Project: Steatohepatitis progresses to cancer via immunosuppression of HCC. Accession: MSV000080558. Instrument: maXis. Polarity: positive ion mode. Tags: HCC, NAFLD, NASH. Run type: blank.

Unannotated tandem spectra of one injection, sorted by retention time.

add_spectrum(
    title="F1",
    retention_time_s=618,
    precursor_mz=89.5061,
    x=[88.0040, 87.0029, 86.0062, 77.9965],
    rel_int=[46, 1000, 76, 80]
)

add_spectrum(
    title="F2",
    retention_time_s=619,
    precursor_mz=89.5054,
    x=[87.0026, 86.0046, 77.9967],
    rel_int=[1000, 200, 157]
)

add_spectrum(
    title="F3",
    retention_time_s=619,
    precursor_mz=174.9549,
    x=[169.9547, 167.9486, 166.0645, 162.0150, 157.1261, 156.9789, 155.9407, 155.0169, 153.9330, 151.9401, 150.9748, 150.9413, 148.0089, 135.9332, 133.9288, 132.9544, 132.9247, 131.9521, 130.9953, 109.9874, 92.9028, 84.9615],
    rel_int=[325, 68, 185, 84, 80, 52, 84, 100, 92, 1000, 161, 141, 60, 153, 948, 108, 104, 80, 181, 104, 72, 125]
)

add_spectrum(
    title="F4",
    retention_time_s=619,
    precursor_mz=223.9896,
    x=[222.1408, 219.0356, 206.9520, 201.9682, 200.9715, 188.1245, 183.9270, 182.9848, 182.9598, 182.0817, 177.9529, 172.0065, 164.9831, 163.1126, 161.9342, 160.9699, 159.9693, 159.9481, 157.9891, 156.9898, 155.9663, 149.0200, 147.9924, 144.0899, 143.9631, 143.9227, 142.9789, 141.9599, 141.9201, 139.9849, 138.9607, 131.9713, 117.9777, 114.0842, 111.9829, 97.9679],
    rel_int=[154, 85, 154, 135, 461, 135, 85, 565, 312, 119, 104, 88, 77, 88, 123, 58, 769, 123, 142, 62, 250, 115, 65, 58, 96, 62, 119, 1000, 158, 81, 123, 142, 185, 88, 69, 504]
)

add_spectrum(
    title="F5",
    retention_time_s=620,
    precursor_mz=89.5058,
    x=[88.0040, 87.0028, 86.0053, 77.9970],
    rel_int=[40, 1000, 33, 102]
)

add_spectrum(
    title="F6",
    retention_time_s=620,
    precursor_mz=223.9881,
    x=[221.1882, 206.1204, 201.9732, 200.9738, 198.0206, 195.1362, 191.0629, 188.1212, 185.9860, 183.9902, 183.9515, 182.9862, 182.9599, 164.0913, 161.9632, 160.9661, 159.9694, 159.9315, 156.9845, 155.9768, 152.9747, 149.0305, 141.9581, 141.9235, 138.9713, 138.9253, 137.9629, 116.9679, 113.9623, 113.9196, 97.9676],
    rel_int=[46, 54, 73, 378, 87, 57, 90, 73, 46, 76, 79, 552, 46, 49, 38, 144, 1000, 139, 182, 54, 95, 68, 530, 114, 82, 84, 57, 76, 122, 57, 351]
)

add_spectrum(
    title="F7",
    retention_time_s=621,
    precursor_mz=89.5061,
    x=[87.0026, 86.0067, 77.9980],
    rel_int=[1000, 135, 54]
)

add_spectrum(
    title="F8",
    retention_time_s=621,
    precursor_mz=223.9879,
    x=[223.9909, 221.1467, 212.1443, 202.9950, 201.9750, 200.9738, 200.9313, 200.1233, 197.9749, 189.0758, 184.9905, 183.9852, 182.9879, 182.9603, 177.9785, 172.0644, 160.9763, 159.9682, 155.9766, 150.0257, 141.9574, 141.9252, 139.9660, 139.0021, 137.9654, 134.9268, 131.9747, 131.9550, 131.1063, 123.9467, 115.9813, 113.9610, 111.9826, 111.0817, 97.9678, 83.0802],
    rel_int=[165, 206, 76, 79, 171, 196, 70, 108, 95, 85, 89, 139, 655, 193, 142, 85, 98, 646, 234, 76, 1000, 142, 104, 63, 108, 92, 76, 95, 190, 98, 85, 332, 76, 76, 323, 85]
)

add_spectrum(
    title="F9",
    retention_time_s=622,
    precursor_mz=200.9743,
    x=[197.9884, 196.9708, 195.9733, 194.9748, 186.1191, 184.0082, 178.9753, 177.9809, 177.9586, 176.9625, 173.9843, 172.9749, 160.9642, 159.9717, 158.9688, 156.9713, 154.9906, 150.9780, 148.9769, 146.9611, 141.9623, 134.9868, 133.9790, 132.9659, 131.9722, 130.9669, 128.9506, 121.9669, 117.9348, 117.9213, 116.9592, 115.9814, 114.9539, 113.9848, 112.9574, 87.0310],
    rel_int=[113, 169, 87, 74, 87, 104, 277, 1000, 199, 286, 91, 78, 398, 277, 229, 147, 108, 294, 242, 169, 169, 117, 87, 108, 130, 212, 121, 147, 100, 121, 87, 320, 247, 117, 238, 169]
)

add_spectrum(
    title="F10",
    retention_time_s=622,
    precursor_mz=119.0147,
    x=[117.0143, 116.9735, 113.9622, 108.0103, 107.0173, 100.9482, 100.0737, 98.9494, 90.9478, 85.0055, 80.9304],
    rel_int=[384, 274, 713, 411, 466, 575, 342, 1000, 301, 397, 356]
)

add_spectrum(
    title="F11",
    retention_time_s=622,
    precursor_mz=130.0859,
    x=[130.0859, 121.9648, 118.9710, 115.9675, 113.9640, 112.0700, 110.0183, 109.9982, 109.0469, 97.0085, 83.0547],
    rel_int=[273, 1000, 51, 73, 181, 81, 59, 63, 54, 41, 54]
)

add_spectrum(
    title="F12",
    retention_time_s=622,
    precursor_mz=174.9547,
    x=[174.9534, 169.8967, 160.9782, 157.1231, 155.9752, 151.9375, 150.9753, 150.9422, 149.9409, 149.0046, 139.1092, 134.9736, 133.9277, 131.9759, 130.9947, 130.0689, 129.9818, 116.9753, 97.0997, 84.9537],
    rel_int=[63, 40, 103, 100, 80, 469, 219, 196, 53, 47, 73, 90, 1000, 47, 80, 83, 76, 86, 76, 70]
)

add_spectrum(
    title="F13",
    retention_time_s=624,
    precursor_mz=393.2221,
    x=[389.1980, 375.3516, 374.1837, 372.2051, 371.2083, 370.2095, 367.2011, 366.2045, 365.1997, 359.2872, 358.6933, 354.2023, 349.1808, 348.1906, 347.1888, 345.2117, 345.1880, 331.1732, 330.1722, 329.1790, 327.1693, 325.1452, 323.1282, 313.1745, 311.1710, 309.1342, 307.1387, 277.0087, 271.0981, 248.2437, 211.0601, 200.0333, 191.0016, 174.9909, 167.0171, 155.1761],
    rel_int=[58, 147, 66, 108, 137, 340, 107, 123, 262, 52, 71, 60, 62, 95, 1000, 55, 55, 123, 100, 531, 200, 85, 59, 93, 293, 62, 143, 56, 89, 58, 55, 60, 59, 62, 74, 64]
)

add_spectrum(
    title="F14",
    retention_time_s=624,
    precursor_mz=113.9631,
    x=[113.9630, 111.0089, 108.9575, 108.9298, 108.0101, 105.8906, 104.0064, 103.0092, 102.0120, 101.0028, 100.9425, 100.0054, 99.0054, 98.0071, 95.0079, 94.0092, 91.9455, 91.0005, 90.9460],
    rel_int=[1000, 12, 82, 13, 10, 11, 14, 36, 12, 33, 83, 87, 44, 14, 17, 18, 18, 147, 315]
)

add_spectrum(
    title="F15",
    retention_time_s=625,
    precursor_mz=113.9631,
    x=[113.9626, 111.0166, 109.0141, 108.9571, 104.0118, 103.0091, 101.0032, 100.9428, 100.0030, 99.9595, 91.9975, 91.9499, 91.0002, 90.9462, 89.9983, 83.1113, 81.9939],
    rel_int=[1000, 15, 15, 65, 12, 46, 28, 90, 62, 13, 13, 13, 102, 371, 13, 16, 17]
)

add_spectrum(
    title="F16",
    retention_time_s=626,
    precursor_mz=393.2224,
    x=[391.2148, 375.3492, 372.2094, 371.2035, 371.1671, 370.2016, 367.2031, 366.2027, 365.2012, 359.2448, 353.2027, 352.8553, 352.1861, 349.1919, 348.1963, 347.1897, 332.8435, 331.1827, 330.1875, 329.1829, 327.1861, 311.1584, 307.1391, 298.9735, 255.0437, 249.9129, 245.0756, 225.0400, 205.0397, 200.0118, 193.1120, 193.0708, 177.0068, 169.0314, 149.0244, 85.1003],
    rel_int=[90, 231, 277, 163, 86, 402, 161, 120, 458, 66, 120, 72, 124, 159, 229, 1000, 78, 141, 72, 285, 96, 96, 169, 64, 74, 68, 86, 66, 60, 96, 102, 60, 96, 70, 78, 82]
)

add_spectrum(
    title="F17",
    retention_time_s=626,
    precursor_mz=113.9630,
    x=[113.9628, 112.0082, 111.9847, 108.9565, 103.9414, 103.0080, 100.9422, 100.0047, 99.0063, 98.0171, 94.9002, 91.9394, 91.0004, 90.9472, 81.9945],
    rel_int=[1000, 13, 14, 80, 9, 28, 23, 52, 39, 15, 13, 14, 158, 274, 26]
)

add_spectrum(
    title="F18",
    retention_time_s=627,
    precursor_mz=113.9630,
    x=[113.9623, 111.9688, 108.9569, 108.9342, 108.0114, 107.9716, 104.0078, 103.0100, 102.0031, 101.0038, 100.9446, 100.0078, 92.0018, 91.0003, 90.9459, 89.9530, 82.9928],
    rel_int=[1000, 10, 63, 10, 16, 11, 21, 56, 14, 10, 45, 85, 33, 101, 308, 10, 14]
)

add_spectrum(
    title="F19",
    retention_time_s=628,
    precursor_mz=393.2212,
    x=[393.2212, 376.3187, 375.3518, 372.1888, 371.2255, 370.2057, 367.1970, 365.1976, 354.8634, 353.2851, 349.1879, 348.1924, 347.1930, 346.1954, 343.0209, 330.1747, 329.1802, 327.1955, 327.1541, 313.1788, 312.1710, 311.1654, 309.1529, 307.1396, 301.8426, 272.8608, 271.0992, 255.0670, 246.9936, 243.0721, 237.0554, 220.9897, 173.1306, 142.0103, 90.9721, 83.0881],
    rel_int=[116, 132, 310, 161, 145, 384, 347, 673, 145, 149, 269, 413, 1000, 128, 145, 165, 839, 124, 343, 149, 141, 488, 314, 149, 145, 157, 169, 120, 124, 112, 116, 194, 112, 141, 132, 136]
)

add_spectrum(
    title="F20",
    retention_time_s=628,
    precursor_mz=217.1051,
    x=[217.1044, 214.0410, 205.2314, 205.1603, 205.1199, 204.8408, 203.8801, 199.0912, 195.0053, 194.9834, 193.0122, 192.9650, 177.0076, 175.9527, 174.9590, 174.0058, 170.9534, 169.9507, 159.0438, 151.9371, 148.9912, 147.0781, 140.9996, 135.9241, 133.9273, 113.9616, 111.9852, 110.9031, 95.0857],
    rel_int=[1000, 60, 33, 81, 36, 33, 78, 78, 96, 66, 93, 114, 54, 133, 199, 57, 81, 81, 84, 696, 42, 75, 75, 108, 253, 130, 66, 45, 93]
)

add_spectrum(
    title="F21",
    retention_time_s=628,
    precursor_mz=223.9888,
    x=[212.1477, 201.9749, 200.9698, 199.9857, 192.9935, 184.9451, 183.9822, 182.9844, 182.9593, 180.9073, 179.9457, 177.9769, 177.9552, 172.0051, 169.9362, 165.9753, 160.9727, 159.9682, 159.9445, 157.9264, 156.9902, 155.9770, 141.9588, 141.9146, 137.9639, 131.9740, 129.9423, 121.9591, 115.9556, 113.9607, 111.9848, 109.1028, 97.9678],
    rel_int=[155, 127, 402, 41, 66, 51, 63, 57, 313, 63, 63, 54, 101, 63, 76, 76, 85, 1000, 114, 79, 136, 79, 905, 79, 85, 63, 38, 66, 98, 117, 66, 66, 260]
)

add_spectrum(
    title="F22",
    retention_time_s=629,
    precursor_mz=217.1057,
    x=[217.1052, 212.9872, 198.0803, 194.9636, 192.9952, 192.9679, 192.0057, 189.1423, 184.9677, 175.9568, 174.9595, 174.9285, 173.9816, 171.9922, 155.9526, 154.9906, 151.9379, 135.0757, 134.9295, 133.9708, 133.9255, 131.9697, 128.9520, 115.9410, 113.9651, 109.1007, 95.0860, 80.9455],
    rel_int=[1000, 56, 59, 122, 54, 97, 36, 61, 82, 61, 181, 74, 54, 112, 59, 61, 217, 59, 59, 56, 316, 97, 46, 105, 173, 79, 61, 66]
)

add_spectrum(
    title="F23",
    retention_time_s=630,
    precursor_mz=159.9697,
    x=[159.9677, 148.9754, 146.9594, 145.9752, 142.9647, 141.9572, 141.9234, 136.9527, 135.9807, 135.9480, 133.9854, 132.8368, 131.9724, 130.9603, 123.9643, 121.9649, 119.9531, 119.0324, 117.9793, 116.9750, 115.9810, 115.1081, 114.9677, 114.0672, 113.9624, 112.9615, 99.0434, 98.9689, 97.9680, 90.9722],
    rel_int=[1000, 77, 63, 102, 63, 493, 106, 190, 497, 113, 77, 88, 180, 74, 172, 141, 151, 123, 106, 236, 158, 102, 106, 74, 313, 102, 77, 81, 246, 46]
)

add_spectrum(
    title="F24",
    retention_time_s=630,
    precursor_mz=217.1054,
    x=[217.1053, 193.9688, 192.9587, 188.9755, 175.9503, 175.9212, 174.9532, 174.9329, 169.9487, 166.9476, 161.1138, 157.0850, 153.9365, 151.9382, 136.9003, 135.9666, 133.9276, 126.9517, 114.9596, 80.9466],
    rel_int=[1000, 37, 95, 76, 39, 61, 354, 68, 122, 34, 71, 66, 27, 203, 61, 51, 408, 90, 51, 66]
)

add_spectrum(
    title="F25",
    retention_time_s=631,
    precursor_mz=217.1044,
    x=[217.1050, 214.1501, 206.9719, 195.0502, 192.9671, 191.9892, 176.9471, 174.9853, 174.9520, 173.9958, 169.9493, 162.9933, 158.9488, 156.9543, 154.9899, 153.9367, 151.9413, 151.9176, 145.0343, 140.9968, 137.0329, 135.9259, 133.9252, 123.1144, 121.0473, 109.1058, 90.9755],
    rel_int=[1000, 119, 81, 88, 238, 158, 62, 58, 131, 77, 96, 108, 100, 73, 100, 138, 465, 81, 115, 50, 100, 185, 496, 88, 92, 185, 69]
)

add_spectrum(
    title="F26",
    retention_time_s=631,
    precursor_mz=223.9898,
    x=[221.1569, 221.1358, 201.9867, 200.9737, 199.1414, 191.0830, 183.9924, 183.9622, 182.9849, 182.9570, 181.9542, 177.9850, 177.9573, 174.9933, 174.9719, 161.9693, 160.9701, 160.9373, 159.9684, 159.9448, 158.9716, 155.9737, 143.9189, 141.9907, 141.9543, 141.9113, 138.9806, 131.9735, 127.9738, 125.0737, 116.9704, 115.9759, 113.9629, 111.9833, 97.9719, 97.9469],
    rel_int=[90, 111, 76, 267, 76, 115, 163, 73, 434, 174, 62, 188, 128, 97, 66, 201, 132, 177, 1000, 66, 66, 149, 62, 104, 427, 73, 73, 94, 76, 80, 66, 73, 233, 76, 73, 118]
)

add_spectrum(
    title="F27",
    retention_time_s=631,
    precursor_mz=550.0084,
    x=[547.4947, 547.4461, 547.3358, 546.4863, 543.4001, 540.0196, 538.5029, 531.8836, 530.9894, 527.9936, 527.4911, 526.9933, 526.5001, 525.9891, 501.1054, 460.9612, 444.3427, 386.7610, 371.1069, 369.2174, 355.0716, 351.1976, 314.2475, 299.0644, 285.0144, 226.0407, 225.0441, 223.0671, 222.9829, 176.0970, 167.9465, 133.9713, 127.1501, 120.0900, 115.9585, 102.0652],
    rel_int=[75, 73, 92, 94, 77, 77, 144, 79, 150, 283, 281, 1000, 121, 81, 71, 85, 77, 71, 121, 88, 229, 98, 77, 69, 75, 75, 175, 208, 79, 69, 77, 150, 71, 71, 154, 69]
)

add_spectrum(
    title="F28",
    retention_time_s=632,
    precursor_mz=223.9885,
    x=[221.1541, 220.8828, 218.9256, 203.1439, 201.9752, 200.9744, 197.1315, 189.1241, 183.9869, 182.9801, 182.9485, 182.9097, 181.0581, 180.0749, 177.9771, 175.0000, 165.0519, 164.9934, 162.9887, 161.9436, 160.9687, 159.9695, 159.9269, 156.9850, 155.9735, 143.9228, 142.9604, 141.9590, 141.9212, 137.9649, 131.9758, 131.1039, 125.1291, 117.9813, 113.9599, 97.9670],
    rel_int=[150, 130, 109, 130, 109, 836, 96, 113, 246, 287, 198, 126, 140, 102, 225, 229, 106, 113, 99, 140, 116, 969, 171, 130, 171, 99, 256, 1000, 164, 126, 252, 92, 89, 106, 143, 280]
)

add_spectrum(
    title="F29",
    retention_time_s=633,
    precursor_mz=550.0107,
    x=[548.3052, 547.4826, 547.3695, 539.4991, 528.9926, 527.4936, 526.9958, 526.0101, 520.9550, 519.1834, 505.2006, 488.2257, 483.1302, 483.1002, 466.2610, 462.2524, 445.1258, 397.8077, 371.1013, 366.0928, 361.9019, 355.0708, 299.0631, 286.0013, 285.0085, 282.0532, 270.7071, 267.0081, 225.0420, 224.0747, 223.0636, 184.9548, 173.1306, 149.0482, 115.9624, 89.0574],
    rel_int=[86, 157, 86, 86, 102, 104, 1000, 116, 109, 83, 81, 88, 118, 137, 93, 88, 137, 83, 472, 109, 79, 322, 368, 86, 292, 90, 83, 97, 287, 79, 389, 125, 111, 90, 113, 95]
)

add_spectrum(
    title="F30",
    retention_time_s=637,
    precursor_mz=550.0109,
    x=[547.4999, 547.3408, 546.5048, 546.4557, 543.2548, 539.5038, 538.4998, 537.0001, 533.3546, 530.9868, 528.0021, 527.4889, 526.9955, 526.4965, 526.0031, 507.0360, 503.1216, 371.1036, 370.9041, 355.0636, 327.1616, 299.0659, 283.0362, 281.0569, 268.9781, 267.0005, 242.8485, 225.0453, 223.0645, 210.9647, 178.9410, 135.9698, 133.9688, 121.9572, 115.9595, 113.9606],
    rel_int=[167, 84, 191, 107, 115, 209, 144, 151, 84, 133, 290, 530, 1000, 125, 123, 97, 177, 444, 97, 104, 97, 165, 125, 86, 112, 102, 81, 334, 300, 86, 91, 128, 264, 86, 358, 198]
)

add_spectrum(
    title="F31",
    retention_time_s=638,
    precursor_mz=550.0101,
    x=[548.4741, 547.4949, 547.4250, 538.5073, 528.9818, 527.9895, 527.4841, 526.9921, 525.3076, 495.7939, 480.7693, 470.9926, 466.7115, 461.0298, 455.2960, 425.4066, 371.1046, 369.7446, 355.2029, 355.0692, 313.0744, 299.9216, 299.0602, 294.9607, 285.0049, 247.9332, 229.0228, 225.0470, 223.2189, 218.9143, 133.9690, 129.0898, 115.9582, 95.0490, 91.0564, 90.9805],
    rel_int=[262, 193, 152, 373, 135, 168, 447, 1000, 152, 152, 131, 131, 152, 131, 139, 131, 316, 127, 160, 344, 127, 152, 225, 135, 139, 262, 188, 193, 172, 139, 188, 135, 250, 148, 123, 172]
)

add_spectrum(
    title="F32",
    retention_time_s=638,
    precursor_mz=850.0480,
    x=[850.0502, 812.3565, 808.9971, 807.9988, 807.9071, 797.1862, 769.4327, 704.4565, 698.9795, 695.1165, 693.9880, 675.9941, 629.0933, 614.0925, 572.1439, 497.1676, 495.3692, 467.1602, 465.8820, 450.4394, 394.7820, 393.3864, 350.2024, 340.1896, 321.0353, 320.9229, 319.9345, 247.9302, 245.9385, 209.8849, 204.0845, 184.0723, 179.0940, 177.1159, 175.9928, 154.9940],
    rel_int=[249, 48, 178, 1000, 73, 52, 57, 66, 55, 52, 68, 135, 52, 53, 57, 55, 53, 48, 50, 62, 46, 52, 50, 66, 53, 46, 62, 48, 78, 53, 91, 48, 57, 46, 52, 59]
)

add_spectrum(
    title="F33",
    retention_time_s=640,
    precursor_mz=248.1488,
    x=[244.1699, 239.1560, 230.1476, 227.2719, 221.1530, 219.1326, 215.1555, 213.1398, 212.1491, 211.0599, 207.9809, 206.0101, 205.0584, 204.9538, 204.0553, 203.1422, 195.1413, 189.1339, 189.0028, 188.0002, 186.0032, 185.1580, 182.0583, 175.0265, 164.9855, 157.9954, 156.1856, 145.9372, 135.9720, 131.9755, 125.1336, 124.0880, 99.1070, 95.0801, 85.0979, 81.0672],
    rel_int=[82, 58, 53, 68, 261, 53, 97, 76, 126, 62, 56, 72, 70, 45, 51, 72, 64, 45, 109, 1000, 126, 45, 58, 49, 126, 89, 54, 70, 58, 84, 64, 125, 49, 45, 95, 45]
)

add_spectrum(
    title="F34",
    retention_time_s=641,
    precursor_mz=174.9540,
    x=[172.0754, 169.9479, 167.9606, 167.0022, 162.9715, 158.9475, 158.1222, 151.9385, 151.9135, 150.9775, 150.9413, 146.0230, 139.0991, 133.9273, 132.9498, 131.9298, 130.9912, 126.9241, 117.9344, 116.9680, 113.9623, 92.9040, 90.9050],
    rel_int=[83, 193, 55, 142, 69, 170, 142, 1000, 115, 472, 87, 106, 119, 996, 119, 64, 156, 101, 101, 115, 128, 115, 110]
)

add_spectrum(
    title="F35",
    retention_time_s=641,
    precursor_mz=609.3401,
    x=[609.3434, 607.4064, 607.3249, 606.3882, 605.5534, 599.8167, 588.2122, 586.7103, 573.4457, 539.7438, 519.2458, 518.1917, 511.3356, 445.1518, 409.2458, 386.8194, 376.9470, 370.2002, 311.2959, 310.2692, 300.0309, 292.7830, 283.0976, 280.9135, 276.0782, 267.9037, 262.1900, 245.0502, 233.2016, 221.0215, 155.1784, 139.0760, 110.1045, 98.0567, 90.9713, 85.0988],
    rel_int=[1000, 113, 164, 131, 73, 111, 58, 58, 62, 73, 62, 60, 64, 58, 100, 102, 58, 64, 60, 56, 76, 60, 56, 71, 62, 73, 71, 56, 67, 60, 67, 80, 58, 102, 56, 73]
)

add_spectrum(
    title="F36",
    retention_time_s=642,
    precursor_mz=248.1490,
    x=[242.9394, 230.1636, 227.0076, 226.9436, 221.1583, 215.1485, 212.1500, 204.1366, 203.9994, 203.1375, 188.0034, 187.0037, 185.1923, 181.0338, 177.9957, 177.0266, 177.0055, 174.9832, 171.9034, 166.9811, 164.9862, 158.9913, 156.0776, 154.9763, 150.9731, 148.0917, 147.9823, 133.9687, 131.9625, 124.0834, 117.0710, 116.9640, 99.1134, 90.9441, 83.0836, 81.0680],
    rel_int=[59, 64, 68, 66, 134, 50, 91, 70, 73, 64, 1000, 61, 57, 75, 50, 55, 59, 68, 50, 59, 100, 59, 77, 127, 59, 52, 91, 64, 66, 98, 61, 64, 57, 55, 52, 107]
)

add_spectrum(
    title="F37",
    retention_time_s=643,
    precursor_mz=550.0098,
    x=[547.4687, 546.8901, 538.5148, 538.0096, 537.8150, 537.4941, 534.7958, 528.0025, 527.5126, 526.9994, 525.9960, 525.8124, 510.1013, 509.2870, 508.0251, 505.7111, 501.0968, 437.1386, 435.1776, 382.8197, 371.1127, 349.2155, 342.9288, 299.9256, 299.0557, 276.8260, 266.9148, 263.0948, 255.0803, 223.1133, 207.0309, 151.9760, 133.9689, 116.9595, 115.9612, 87.0417],
    rel_int=[108, 95, 77, 80, 95, 95, 90, 198, 118, 1000, 113, 139, 103, 149, 82, 75, 80, 77, 72, 85, 72, 72, 85, 100, 82, 113, 85, 82, 80, 72, 82, 131, 401, 85, 80, 162]
)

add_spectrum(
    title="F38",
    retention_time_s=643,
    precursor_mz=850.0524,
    x=[850.0446, 848.0281, 842.7432, 809.9978, 809.0008, 807.9945, 807.9001, 797.6003, 730.4214, 709.9169, 708.5593, 675.9772, 645.6462, 644.6202, 559.3033, 557.8516, 554.9385, 523.1890, 519.7839, 492.7092, 471.9598, 443.2698, 419.2100, 371.1149, 361.1111, 340.8109, 328.7562, 321.2856, 320.8742, 278.9229, 248.0605, 204.0846, 192.0628, 170.0828, 156.9859, 138.0532],
    rel_int=[224, 73, 73, 77, 177, 1000, 107, 73, 77, 68, 63, 102, 75, 77, 98, 73, 68, 70, 93, 70, 193, 75, 63, 68, 82, 79, 82, 63, 73, 66, 66, 113, 73, 63, 88, 166]
)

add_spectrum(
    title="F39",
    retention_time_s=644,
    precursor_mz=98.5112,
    x=[97.0083, 96.0080, 95.0090, 90.9476, 87.0028, 86.0052, 77.9965],
    rel_int=[91, 941, 104, 53, 1000, 61, 69]
)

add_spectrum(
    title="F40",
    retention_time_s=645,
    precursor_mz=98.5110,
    x=[96.0086, 90.9455, 90.0059, 87.0028, 86.9776, 86.0051, 80.9388, 77.9977, 77.9613, 76.9960],
    rel_int=[827, 121, 30, 1000, 61, 255, 36, 68, 30, 38]
)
